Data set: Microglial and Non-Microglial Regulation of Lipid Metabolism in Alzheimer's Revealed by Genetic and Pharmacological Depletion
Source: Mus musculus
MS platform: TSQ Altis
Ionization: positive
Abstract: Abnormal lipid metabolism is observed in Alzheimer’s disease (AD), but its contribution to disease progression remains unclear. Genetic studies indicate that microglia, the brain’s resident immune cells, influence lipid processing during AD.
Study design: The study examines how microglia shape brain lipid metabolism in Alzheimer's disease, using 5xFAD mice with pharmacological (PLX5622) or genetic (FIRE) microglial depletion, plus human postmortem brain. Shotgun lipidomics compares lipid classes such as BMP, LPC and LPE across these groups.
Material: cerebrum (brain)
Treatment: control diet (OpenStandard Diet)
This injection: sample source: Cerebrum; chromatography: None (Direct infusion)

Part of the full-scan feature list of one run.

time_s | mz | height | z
328 | 867.4 | 2.1e5 | -
328 | 986.5 | 2.1e5 | -
328 | 937.2 | 1.9e5 | -
328 | 697.8 | 1.8e5 | -
329 | 928.7 | 2.1e5 | -
329 | 889.9 | 2.1e5 | -
329 | 702.6 | 2.1e5 | -
329 | 906.6 | 2.0e5 | -
329 | 881.4 | 2.0e5 | -
329 | 628.7 | 2.2e5 | -
329 | 981.3 | 1.9e5 | -
329 | 950.3 | 1.7e5 | -
330 | 714.2 | 1.9e5 | -
330 | 880.1 | 1.9e5 | -
330 | 970.9 | 1.9e5 | -
330 | 950.0 | 1.8e5 | -
331 | 965.1 | 1.8e5 | -
332 | 664.9 | 2.2e5 | -
332 | 617.4 | 2.2e5 | -
332 | 963.0 | 2.1e5 | -
332 | 960.4 | 2.0e5 | -
332 | 910.4 | 1.9e5 | -
332 | 626.7 | 1.7e5 | -
333 | 988.9 | 2.1e5 | 1
333 | 641.4 | 2.1e5 | -
333 | 646.5 | 2.1e5 | -
333 | 606.0 | 1.5e5 | -
333 | 866.3 | 2.1e5 | -
333 | 720.1 | 1.6e5 | -
334 | 926.1 | 2.0e5 | -
334 | 970.6 | 1.9e5 | -
334 | 951.2 | 1.8e5 | -
335 | 851.1 | 2.1e5 | -
335 | 895.1 | 2.0e5 | -
335 | 625.2 | 1.7e5 | -
335 | 621.7 | 1.6e5 | -
336 | 877.1 | 2.1e5 | -
336 | 979.8 | 1.7e5 | -
337 | 718.2 | 2.1e5 | -
337 | 727.0 | 2.1e5 | -
337 | 620.4 | 1.9e5 | -
337 | 922.2 | 2.0e5 | -
337 | 648.6 | 2.0e5 | -
337 | 625.9 | 1.7e5 | -
337 | 988.6 | 1.6e5 | -
337 | 602.9 | 1.3e5 | -
338 | 629.8 | 2.2e5 | -
338 | 979.2 | 1.9e5 | -
338 | 920.2 | 1.9e5 | -
338 | 690.3 | 1.7e5 | -
339 | 642.3 | 2.1e5 | -
339 | 688.8 | 1.9e5 | -
340 | 983.9 | 2.2e5 | -
340 | 987.5 | 2.1e5 | -
340 | 942.2 | 2.0e5 | -
340 | 650.8 | 2.0e5 | -
340 | 909.6 | 1.9e5 | -
340 | 624.9 | 1.7e5 | -
341 | 959.3 | 2.1e5 | 1
341 | 622.0 | 2.0e5 | -
341 | 944.2 | 2.0e5 | -
341 | 652.1 | 1.9e5 | -
341 | 974.6 | 1.8e5 | -
341 | 610.9 | 1.8e5 | -
341 | 641.7 | 1.7e5 | -
341 | 976.1 | 1.7e5 | -
341 | 938.6 | 1.6e5 | -
341 | 655.8 | 1.5e5 | -
341 | 664.6 | 2.0e5 | -
341 | 964.2 | 2.0e5 | -
341 | 671.3 | 2.0e5 | -
341 | 720.5 | 1.9e5 | -
342 | 956.6 | 2.2e5 | -
342 | 919.2 | 2.1e5 | -
342 | 935.4 | 2.1e5 | -
342 | 618.0 | 1.9e5 | -
342 | 704.2 | 1.8e5 | -
342 | 977.9 | 1.8e5 | -
343 | 968.2 | 2.2e5 | -
343 | 647.9 | 2.2e5 | -
343 | 950.0 | 2.2e5 | -
343 | 924.7 | 2.1e5 | -
343 | 894.9 | 2.1e5 | -
343 | 602.4 | 1.9e5 | -
343 | 974.1 | 1.8e5 | -
343 | 626.7 | 1.7e5 | -
344 | 716.3 | 2.2e5 | -
344 | 607.3 | 2.2e5 | -
344 | 702.1 | 2.1e5 | -
344 | 935.9 | 2.1e5 | -
344 | 912.0 | 2.1e5 | -
344 | 887.9 | 1.9e5 | -
344 | 941.7 | 1.8e5 | -
345 | 687.7 | 2.2e5 | -
345 | 713.6 | 2.1e5 | -
345 | 998.7 | 2.1e5 | -
345 | 957.6 | 1.9e5 | -
345 | 952.2 | 1.9e5 | -
345 | 983.7 | 1.9e5 | -
345 | 982.1 | 1.9e5 | -
346 | 889.5 | 2.2e5 | -
346 | 686.0 | 1.9e5 | -
346 | 979.5 | 1.7e5 | -
347 | 705.4 | 2.1e5 | -
348 | 975.6 | 2.2e5 | -
348 | 665.0 | 2.1e5 | -
348 | 636.4 | 2.1e5 | -
348 | 613.6 | 2.1e5 | -
348 | 684.5 | 2.0e5 | -
348 | 715.2 | 2.0e5 | -
348 | 980.1 | 1.9e5 | -
348 | 612.7 | 1.7e5 | -
348 | 962.9 | 1.5e5 | -
349 | 641.3 | 2.2e5 | -
349 | 706.4 | 2.0e5 | -
349 | 918.8 | 1.9e5 | -
349 | 644.1 | 1.9e5 | -
349 | 987.1 | 1.7e5 | -
349 | 610.1 | 1.7e5 | -
349 | 931.8 | 2.2e5 | -
349 | 997.3 | 2.1e5 | -
349 | 892.3 | 2.0e5 | -
349 | 944.5 | 1.9e5 | -
350 | 922.6 | 2.1e5 | 1
350 | 685.4 | 2.1e5 | -
350 | 875.1 | 1.9e5 | -
351 | 659.5 | 2.2e5 | -
351 | 954.3 | 2.1e5 | -
351 | 650.5 | 2.1e5 | -
351 | 977.5 | 2.0e5 | -
351 | 604.8 | 2.0e5 | -
351 | 678.1 | 2.0e5 | -
351 | 895.8 | 2.0e5 | -
351 | 864.1 | 1.9e5 | -
352 | 688.9 | 2.1e5 | -
352 | 689.8 | 2.0e5 | -
352 | 989.3 | 2.0e5 | -
352 | 991.6 | 1.9e5 | -
352 | 958.2 | 1.8e5 | -
352 | 702.2 | 1.8e5 | -
353 | 928.4 | 2.1e5 | -
353 | 600.8 | 2.0e5 | -
353 | 686.3 | 1.9e5 | -
353 | 611.8 | 1.8e5 | -
353 | 687.2 | 1.6e5 | -
353 | 893.0 | 1.5e5 | -
354 | 867.4 | 2.2e5 | -
354 | 961.6 | 2.2e5 | -
354 | 857.9 | 2.1e5 | -
354 | 663.6 | 2.1e5 | -
354 | 983.3 | 1.8e5 | -
354 | 705.9 | 1.7e5 | -
354 | 979.8 | 1.7e5 | -
354 | 989.8 | 2.0e5 | -
354 | 619.4 | 1.9e5 | -
354 | 605.9 | 1.7e5 | -
355 | 859.2 | 2.1e5 | -
355 | 905.1 | 2.1e5 | -
355 | 618.4 | 2.0e5 | -
355 | 668.2 | 2.0e5 | -
355 | 678.5 | 2.0e5 | -
355 | 684.9 | 2.0e5 | -
355 | 953.9 | 1.9e5 | -
355 | 607.0 | 1.9e5 | -
355 | 691.0 | 1.7e5 | -
356 | 659.2 | 1.9e5 | -
356 | 911.0 | 1.9e5 | -
356 | 958.0 | 1.8e5 | -
356 | 643.8 | 1.7e5 | -
357 | 927.6 | 2.2e5 | -
357 | 947.3 | 2.0e5 | -
357 | 996.0 | 2.0e5 | -
357 | 612.1 | 1.7e5 | -
358 | 667.4 | 2.1e5 | -
358 | 641.9 | 2.0e5 | -
358 | 715.6 | 2.0e5 | -
358 | 635.6 | 2.0e5 | -
358 | 981.6 | 1.9e5 | -
358 | 684.3 | 1.9e5 | -
358 | 615.0 | 2.1e5 | -
358 | 986.2 | 2.0e5 | -
358 | 994.1 | 2.0e5 | -
358 | 719.7 | 1.8e5 | -
358 | 984.9 | 1.7e5 | -
359 | 905.8 | 2.2e5 | -
359 | 969.8 | 2.0e5 | -
359 | 870.2 | 2.0e5 | -
359 | 603.1 | 1.9e5 | -
359 | 609.9 | 1.8e5 | -
360 | 906.7 | 2.2e5 | -
360 | 622.9 | 2.1e5 | -
360 | 983.6 | 2.0e5 | -
360 | 643.0 | 2.0e5 | -
360 | 648.4 | 1.9e5 | -
361 | 908.6 | 2.2e5 | -
361 | 716.8 | 2.1e5 | -
361 | 960.8 | 2.1e5 | 1
361 | 630.2 | 1.9e5 | -
361 | 665.8 | 1.9e5 | -
361 | 968.1 | 1.4e5 | -
362 | 866.2 | 2.1e5 | -
362 | 924.9 | 2.0e5 | -
362 | 657.5 | 2.0e5 | -
362 | 608.6 | 1.9e5 | -
362 | 952.7 | 2.1e5 | -
362 | 621.0 | 1.9e5 | -
363 | 892.0 | 2.1e5 | -
363 | 620.5 | 2.0e5 | -
363 | 627.2 | 2.0e5 | -
363 | 633.9 | 2.0e5 | -
363 | 928.4 | 2.0e5 | -
363 | 657.8 | 1.9e5 | -
363 | 948.3 | 1.8e5 | -
363 | 977.0 | 1.8e5 | -
363 | 610.4 | 1.7e5 | -
363 | 666.5 | 1.7e5 | -
363 | 986.3 | 1.7e5 | -
363 | 665.0 | 1.3e5 | -
364 | 919.7 | 2.0e5 | -
364 | 963.2 | 2.0e5 | -
364 | 930.2 | 1.8e5 | -
364 | 899.1 | 1.8e5 | -
365 | 926.8 | 2.2e5 | -
365 | 703.9 | 2.0e5 | -
365 | 965.1 | 1.9e5 | -
365 | 618.1 | 1.9e5 | -
365 | 968.7 | 1.8e5 | -
366 | 975.6 | 2.2e5 | -
366 | 889.7 | 2.1e5 | -
366 | 974.9 | 2.1e5 | -
366 | 868.3 | 2.0e5 | -
366 | 612.8 | 1.9e5 | -
366 | 859.9 | 1.8e5 | -
366 | 616.1 | 1.3e5 | -
366 | 639.3 | 2.2e5 | -
366 | 974.0 | 2.1e5 | -
366 | 632.6 | 2.0e5 | -
366 | 671.9 | 1.6e5 | -
367 | 640.9 | 1.8e5 | -
367 | 618.6 | 1.7e5 | -
367 | 647.9 | 1.3e5 | -
368 | 982.6 | 2.2e5 | -
368 | 923.2 | 2.1e5 | -
368 | 658.9 | 1.9e5 | -
368 | 959.1 | 1.8e5 | -
369 | 922.4 | 2.2e5 | -
369 | 633.6 | 2.1e5 | -
369 | 895.9 | 2.1e5 | -
369 | 929.1 | 2.0e5 | -
369 | 950.8 | 1.9e5 | -
369 | 888.2 | 1.6e5 | -
369 | 638.2 | 1.5e5 | -
370 | 690.7 | 2.0e5 | -
370 | 889.3 | 1.8e5 | -
370 | 666.0 | 1.7e5 | -
370 | 606.3 | 1.7e5 | -
370 | 962.4 | 2.2e5 | -
370 | 632.3 | 2.0e5 | -
370 | 968.3 | 2.0e5 | -
370 | 937.1 | 2.0e5 | -
370 | 641.7 | 1.7e5 | -
371 | 721.1 | 2.2e5 | -
371 | 908.2 | 2.1e5 | -
371 | 984.6 | 2.0e5 | -
371 | 957.7 | 1.8e5 | -
372 | 902.0 | 2.2e5 | -
372 | 688.6 | 2.2e5 | -
372 | 718.8 | 2.1e5 | -
372 | 920.6 | 2.1e5 | -
372 | 981.9 | 2.1e5 | -
372 | 953.5 | 1.9e5 | -
373 | 688.0 | 2.1e5 | -
373 | 639.9 | 2.1e5 | -
373 | 995.9 | 2.0e5 | -
373 | 873.2 | 1.8e5 | -
374 | 971.3 | 2.2e5 | -
374 | 628.0 | 2.1e5 | -
374 | 927.9 | 2.0e5 | -
374 | 664.8 | 1.9e5 | -
374 | 602.4 | 1.9e5 | -
374 | 689.1 | 1.9e5 | -
374 | 625.5 | 1.8e5 | -
374 | 660.4 | 1.8e5 | -
374 | 949.3 | 2.1e5 | -
375 | 938.8 | 2.1e5 | -
375 | 951.4 | 2.0e5 | -
375 | 610.9 | 1.9e5 | -
375 | 956.1 | 1.5e5 | -
376 | 939.4 | 2.2e5 | -
376 | 650.5 | 2.2e5 | -
376 | 852.3 | 2.2e5 | -
376 | 642.1 | 2.1e5 | -
376 | 623.9 | 2.1e5 | -
376 | 969.5 | 2.0e5 | -
376 | 986.7 | 2.0e5 | -
376 | 666.5 | 1.9e5 | -
376 | 706.2 | 1.8e5 | -
376 | 685.1 | 1.8e5 | -
376 | 995.2 | 1.6e5 | -
377 | 877.3 | 2.2e5 | -
377 | 858.9 | 2.1e5 | -
377 | 881.5 | 2.1e5 | -
377 | 966.5 | 2.1e5 | -
377 | 672.4 | 1.8e5 | -
377 | 998.8 | 1.7e5 | -
378 | 686.1 | 2.2e5 | -
378 | 853.3 | 2.2e5 | -
378 | 922.0 | 2.0e5 | -
378 | 661.9 | 1.9e5 | -
378 | 605.5 | 1.9e5 | -
378 | 907.3 | 1.8e5 | -
378 | 982.3 | 1.8e5 | -
378 | 891.3 | 1.8e5 | -
378 | 973.2 | 2.2e5 | -
378 | 939.1 | 2.1e5 | -
378 | 944.8 | 2.0e5 | -
378 | 970.6 | 1.9e5 | 1
378 | 935.3 | 1.6e5 | -
379 | 927.6 | 2.0e5 | -
379 | 600.8 | 1.9e5 | -
379 | 959.0 | 1.8e5 | -
379 | 606.5 | 1.6e5 | -
380 | 949.7 | 2.0e5 | -
380 | 995.4 | 1.8e5 | -
381 | 613.6 | 2.1e5 | -
381 | 728.3 | 1.9e5 | -
381 | 615.1 | 1.9e5 | -
381 | 900.0 | 1.9e5 | -
382 | 859.9 | 2.0e5 | -
382 | 871.1 | 1.8e5 | -
382 | 666.2 | 1.5e5 | -
382 | 650.1 | 9.3e4 | -
382 | 985.2 | 2.2e5 | -
382 | 978.3 | 2.1e5 | -
382 | 981.1 | 2.0e5 | -
383 | 894.9 | 2.1e5 | -
383 | 657.4 | 2.0e5 | -
383 | 941.4 | 2.0e5 | -
383 | 653.0 | 1.4e5 | -
384 | 728.9 | 2.2e5 | -
384 | 972.2 | 2.2e5 | -
384 | 941.0 | 2.1e5 | -
384 | 609.3 | 1.9e5 | -
384 | 950.5 | 1.9e5 | -
384 | 690.7 | 1.8e5 | -
385 | 676.5 | 2.2e5 | -
385 | 889.1 | 2.1e5 | -
385 | 994.2 | 1.9e5 | -
385 | 704.1 | 1.9e5 | -
385 | 626.1 | 1.8e5 | -
386 | 646.3 | 2.0e5 | -
386 | 904.1 | 2.0e5 | -
386 | 960.8 | 2.0e5 | -
386 | 621.1 | 1.9e5 | -
386 | 979.7 | 2.1e5 | -
386 | 990.6 | 2.1e5 | -
386 | 961.4 | 1.8e5 | -
387 | 997.2 | 2.2e5 | -
387 | 745.9 | 2.1e5 | -
387 | 895.8 | 2.1e5 | -
387 | 605.8 | 2.0e5 | -
387 | 691.1 | 2.0e5 | -
387 | 967.6 | 1.9e5 | -
387 | 671.0 | 1.8e5 | -
387 | 910.9 | 1.8e5 | -
387 | 655.0 | 1.8e5 | -
387 | 642.5 | 1.7e5 | -
388 | 959.4 | 1.9e5 | -
388 | 663.9 | 1.9e5 | -
388 | 919.4 | 1.9e5 | -
388 | 668.0 | 1.6e5 | -
389 | 947.4 | 2.2e5 | -
389 | 976.1 | 1.9e5 | -
389 | 877.3 | 1.9e5 | -
389 | 877.9 | 1.8e5 | -
390 | 899.2 | 2.0e5 | -
390 | 989.1 | 1.9e5 | -
390 | 659.3 | 1.9e5 | -
390 | 905.2 | 1.9e5 | -
390 | 924.3 | 1.8e5 | -
390 | 687.1 | 2.2e5 | -
390 | 635.7 | 2.2e5 | -
390 | 906.1 | 2.0e5 | -
390 | 864.0 | 2.0e5 | -
390 | 649.4 | 1.7e5 | -
390 | 614.3 | 1.3e5 | -
391 | 928.9 | 2.0e5 | -
391 | 714.9 | 2.0e5 | -
391 | 938.7 | 1.9e5 | -
391 | 712.9 | 1.7e5 | -
392 | 603.2 | 2.1e5 | -
392 | 949.3 | 1.8e5 | -
392 | 887.9 | 1.7e5 | -
393 | 965.2 | 2.1e5 | -
393 | 622.5 | 2.0e5 | -
393 | 968.9 | 2.0e5 | -
393 | 972.7 | 1.9e5 | -
393 | 613.9 | 1.8e5 | -
393 | 977.8 | 1.8e5 | -
394 | 605.3 | 2.2e5 | -
